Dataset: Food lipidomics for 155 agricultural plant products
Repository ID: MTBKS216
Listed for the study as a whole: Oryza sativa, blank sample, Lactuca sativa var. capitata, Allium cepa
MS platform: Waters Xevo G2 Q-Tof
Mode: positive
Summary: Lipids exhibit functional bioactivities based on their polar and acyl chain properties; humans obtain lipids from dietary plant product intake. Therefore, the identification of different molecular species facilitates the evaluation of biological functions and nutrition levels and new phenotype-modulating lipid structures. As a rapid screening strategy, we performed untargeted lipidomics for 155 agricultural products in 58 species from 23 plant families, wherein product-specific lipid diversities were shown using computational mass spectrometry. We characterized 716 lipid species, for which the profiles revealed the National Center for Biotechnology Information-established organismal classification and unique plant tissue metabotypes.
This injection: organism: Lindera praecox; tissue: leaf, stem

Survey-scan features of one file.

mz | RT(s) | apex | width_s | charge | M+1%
551.432 | 457 | 4.8e2 | 4 | - | -
975.824 | 457 | 4.1e2 | 5 | - | -
137.133 | 457 | 3.3e2 | 4 | - | -
769.683 | 457 | 3.2e2 | 7 | - | -
944.721 | 457 | 3.2e2 | 6 | - | -
189.161 | 457 | 3.0e2 | 4 | - | -
943.736 | 458 | 1.5e3 | 8 | - | -
290.286 | 458 | 1.3e3 | 4 | - | -
747.607 | 458 | 1.2e3 | 9 | - | -
444.374 | 458 | 1.1e3 | 9 | - | -
147.928 | 458 | 8.7e2 | 13 | - | -
706.658 | 458 | 8.1e2 | 6 | - | -
754.702 | 458 | 7.4e2 | 7 | - | -
597.429 | 458 | 6.4e2 | 7 | - | -
758.568 | 458 | 5.6e2 | 7 | - | -
1022.846 | 458 | 5.1e2 | 14 | - | -
625.420 | 458 | 3.0e2 | 4 | - | -
595.474 | 459 | 1.7e3 | 3 | - | -
203.180 | 459 | 1.5e3 | 15 | - | -
995.857 | 459 | 1.1e3 | 7 | - | -
945.753 | 459 | 9.4e2 | 7 | - | -
1543.210 | 459 | 6.6e2 | 7 | 1 | 101
873.609 | 459 | 6.2e2 | 7 | - | -
628.592 | 459 | 6.1e2 | 5 | - | -
792.701 | 459 | 5.7e2 | 13 | - | -
980.794 | 459 | 5.5e2 | 7 | - | -
693.457 | 459 | 4.5e2 | 8 | - | -
836.781 | 459 | 4.0e2 | 6 | - | -
783.697 | 459 | 4.0e2 | 7 | - | -
872.727 | 459 | 4.0e2 | 13 | - | -
948.771 | 459 | 3.8e2 | 3 | - | -
782.715 | 459 | 1.3e3 | 5 | - | -
939.778 | 459 | 1.2e3 | 7 | - | -
765.641 | 459 | 1.2e3 | 9 | - | -
873.587 | 459 | 6.7e2 | 18 | - | -
985.834 | 461 | 1.3e3 | 7 | - | -
984.810 | 461 | 1.2e3 | 8 | - | -
959.609 | 461 | 6.9e2 | 7 | - | -
877.734 | 461 | 4.0e2 | 8 | - | -
1011.826 | 463 | 9.1e2 | 11 | - | -
1025.869 | 463 | 5.7e2 | 12 | - | -
1024.890 | 463 | 5.4e2 | 19 | - | -
1011.842 | 464 | 1.6e3 | 10 | - | -
950.793 | 464 | 1.4e3 | 7 | - | -
221.188 | 464 | 8.1e2 | 7 | - | -
924.753 | 465 | 8.0e2 | 18 | - | -
1052.874 | 465 | 6.8e2 | 14 | - | -
916.679 | 465 | 4.8e2 | 6 | - | -
748.613 | 465 | 3.1e2 | 12 | - | -
128.105 | 465 | 3.0e2 | 6 | - | -
1008.830 | 467 | 1.2e3 | 12 | - | -
690.508 | 467 | 8.7e2 | 17 | - | -
819.720 | 469 | 1.2e3 | 9 | - | -
712.499 | 469 | 3.7e2 | 21 | - | -
772.595 | 471 | 1.9e3 | 7 | - | -
772.628 | 471 | 1.8e3 | 8 | - | -
217.193 | 471 | 1.4e3 | 7 | - | -
191.106 | 471 | 9.9e2 | 7 | - | -
191.178 | 471 | 9.6e2 | 7 | - | -
259.243 | 471 | 9.6e2 | 8 | - | -
149.022 | 471 | 6.1e2 | 13 | - | -
137.133 | 471 | 4.4e2 | 7 | - | -
796.717 | 471 | 3.3e2 | 7 | - | -
177.162 | 473 | 1.2e3 | 8 | - | -
769.727 | 473 | 6.7e2 | 14 | - | -
929.824 | 473 | 6.0e2 | 5 | - | -
203.183 | 473 | 5.6e2 | 18 | - | -
893.524 | 473 | 4.1e2 | 15 | - | -
205.191 | 473 | 3.5e2 | 14 | - | -
409.386 | 475 | 1.7e3 | 10 | - | -
1064.906 | 475 | 1.2e3 | 7 | 1 | 65
746.595 | 475 | 1.1e3 | 13 | - | -
965.808 | 475 | 8.1e2 | 9 | - | -
949.793 | 475 | 6.0e2 | 15 | - | -
763.612 | 475 | 3.9e2 | 11 | - | -
1063.877 | 476 | 1.6e3 | 7 | 1 | 62
1001.846 | 476 | 1.3e3 | 18 | 1 | 51
874.787 | 476 | 1.1e3 | 13 | - | -
1077.895 | 476 | 9.6e2 | 16 | - | -
1000.853 | 477 | 1.0e3 | 4 | - | -
944.836 | 477 | 8.4e2 | 7 | - | -
1006.817 | 477 | 4.6e2 | 7 | 1 | 97
946.844 | 477 | 3.8e2 | 9 | - | -
952.817 | 477 | 3.7e2 | 8 | - | -
663.652 | 477 | 3.3e2 | 7 | - | -
665.682 | 477 | 3.2e2 | 5 | - | -
924.817 | 479 | 1.7e3 | 8 | - | -
885.752 | 479 | 7.7e2 | 18 | - | -
927.807 | 479 | 6.9e2 | 5 | - | -
410.383 | 479 | 4.7e2 | 12 | - | -
655.606 | 479 | 4.7e2 | 6 | - | -
795.733 | 479 | 4.5e2 | 7 | - | -
151.121 | 479 | 3.6e2 | 18 | - | -
656.609 | 479 | 3.5e2 | 10 | - | -
1026.885 | 479 | 3.2e2 | 6 | - | -
966.815 | 480 | 1.8e3 | 10 | - | -
901.723 | 480 | 1.8e3 | 6 | 1 | 53
910.784 | 480 | 1.1e3 | 11 | - | -
832.736 | 480 | 1.1e3 | 11 | - | -
970.812 | 480 | 8.2e2 | 6 | 1 | 35
1022.910 | 480 | 6.0e2 | 21 | 1 | 80
575.498 | 480 | 4.2e2 | 14 | - | -
279.161 | 480 | 3.4e2 | 13 | - | -
872.529 | 480 | 3.0e2 | 11 | - | -
1077.908 | 481 | 6.1e2 | 11 | - | -
1104.929 | 481 | 4.3e2 | 7 | - | -
1007.862 | 481 | 3.6e2 | 7 | - | -
967.829 | 481 | 1.8e3 | 9 | 1 | 52
1063.890 | 481 | 1.6e3 | 6 | - | -
190.952 | 481 | 7.4e2 | 8 | - | -
1008.852 | 481 | 7.3e2 | 9 | - | -
795.717 | 481 | 6.9e2 | 16 | - | -
873.570 | 481 | 5.1e2 | 10 | - | -
800.744 | 481 | 4.8e2 | 5 | - | -
894.549 | 481 | 4.6e2 | 5 | - | -
128.110 | 481 | 3.3e2 | 6 | - | -
1010.848 | 481 | 2.8e2 | 8 | - | -
858.757 | 483 | 1.9e3 | 7 | 1 | 68
783.728 | 483 | 1.7e3 | 5 | - | -
821.753 | 483 | 8.9e2 | 7 | - | -
205.195 | 483 | 4.0e2 | 6 | - | -
183.151 | 483 | 3.0e2 | 9 | - | -
894.843 | 483 | 1.8e3 | 4 | - | -
880.835 | 483 | 8.4e2 | 5 | - | -
690.495 | 483 | 7.0e2 | 12 | - | -
190.957 | 483 | 6.5e2 | 10 | - | -
993.833 | 483 | 5.3e2 | 6 | - | -
1104.906 | 483 | 4.3e2 | 12 | - | -
817.759 | 484 | 1.6e3 | 7 | - | -
699.635 | 484 | 1.5e3 | 6 | - | -
866.805 | 484 | 1.2e3 | 8 | - | -
880.803 | 484 | 7.5e2 | 6 | - | -
836.806 | 484 | 7.2e2 | 6 | - | -
881.823 | 484 | 5.0e2 | 7 | - | -
642.609 | 484 | 4.3e2 | 7 | - | -
163.148 | 484 | 3.5e2 | 11 | - | -
908.805 | 484 | 3.0e2 | 7 | - | -
782.727 | 485 | 1.4e3 | 10 | - | -
680.695 | 485 | 8.2e2 | 3 | - | -
965.825 | 485 | 6.0e2 | 9 | - | -
963.812 | 485 | 5.8e2 | 3 | - | -
866.826 | 485 | 3.3e2 | 6 | - | -
338.339 | 485 | 3.0e2 | 8 | - | -
169.133 | 486 | 7.4e2 | 56 | - | -
893.815 | 486 | 6.3e2 | 6 | - | -
824.765 | 486 | 5.6e2 | 3 | 1 | 43
823.761 | 486 | 5.1e2 | 4 | - | -
1541.191 | 486 | 3.3e2 | 7 | - | -
693.718 | 487 | 7.5e2 | 3 | - | -
684.617 | 487 | 7.3e2 | 4 | - | -
781.676 | 487 | 3.9e2 | 7 | - | -
780.666 | 487 | 3.5e2 | 4 | - | -
994.828 | 487 | 3.5e2 | 4 | - | -
867.792 | 487 | 3.0e2 | 5 | - | -
808.739 | 488 | 1.8e3 | 9 | - | -
391.284 | 488 | 1.0e3 | 22 | - | -
290.284 | 488 | 8.4e2 | 6 | - | -
690.519 | 488 | 7.9e2 | 4 | - | -
695.717 | 488 | 6.0e2 | 6 | - | -
273.256 | 489 | 1.5e3 | 5 | - | -
358.367 | 489 | 1.3e3 | 7 | 1 | 35
111.091 | 489 | 6.4e2 | 14 | - | -
631.647 | 489 | 5.9e2 | 6 | - | -
427.367 | 489 | 5.2e2 | 4 | - | -
688.481 | 489 | 3.8e2 | 4 | - | -
796.746 | 489 | 1.1e3 | 5 | - | -
795.720 | 489 | 7.4e2 | 5 | - | -
171.147 | 489 | 5.7e2 | 8 | - | -
675.715 | 489 | 4.7e2 | 5 | - | -
1062.877 | 489 | 4.5e2 | 4 | - | -
155.118 | 489 | 4.4e2 | 13 | - | -
639.593 | 489 | 4.1e2 | 4 | - | -
782.553 | 489 | 4.1e2 | 2 | - | -
795.604 | 489 | 3.3e2 | 3 | - | -
391.277 | 489 | 1.1e3 | 3 | - | -
675.704 | 489 | 7.6e2 | 6 | - | -
149.025 | 489 | 6.9e2 | 6 | - | -
801.747 | 489 | 4.4e2 | 1 | - | -
392.289 | 489 | 3.8e2 | 4 | - | -
691.515 | 489 | 3.2e2 | 10 | - | -
708.667 | 490 | 7.7e2 | 3 | - | -
1024.900 | 490 | 4.9e2 | 4 | - | -
1063.912 | 490 | 4.0e2 | 10 | - | -
1050.911 | 490 | 3.9e2 | 8 | - | -
672.649 | 490 | 3.3e2 | 6 | - | -
735.726 | 490 | 3.1e2 | 5 | - | -
682.650 | 490 | 1.7e3 | 5 | 1 | 46
794.718 | 490 | 1.5e3 | 7 | - | -
709.676 | 490 | 6.0e2 | 4 | - | -
947.766 | 490 | 4.0e2 | 2 | 1 | 91
885.581 | 490 | 3.4e2 | 4 | - | -
873.586 | 490 | 2.9e2 | 11 | - | -
1022.886 | 490 | 1.7e3 | 6 | - | -
125.110 | 490 | 3.6e2 | 15 | - | -
947.809 | 490 | 3.1e2 | 10 | - | -
851.723 | 491 | 9.6e2 | 5 | - | -
911.785 | 491 | 8.3e2 | 9 | - | -
409.381 | 491 | 4.4e2 | 7 | - | -
1065.901 | 491 | 3.9e2 | 9 | - | -
910.796 | 492 | 1.4e3 | 5 | - | -
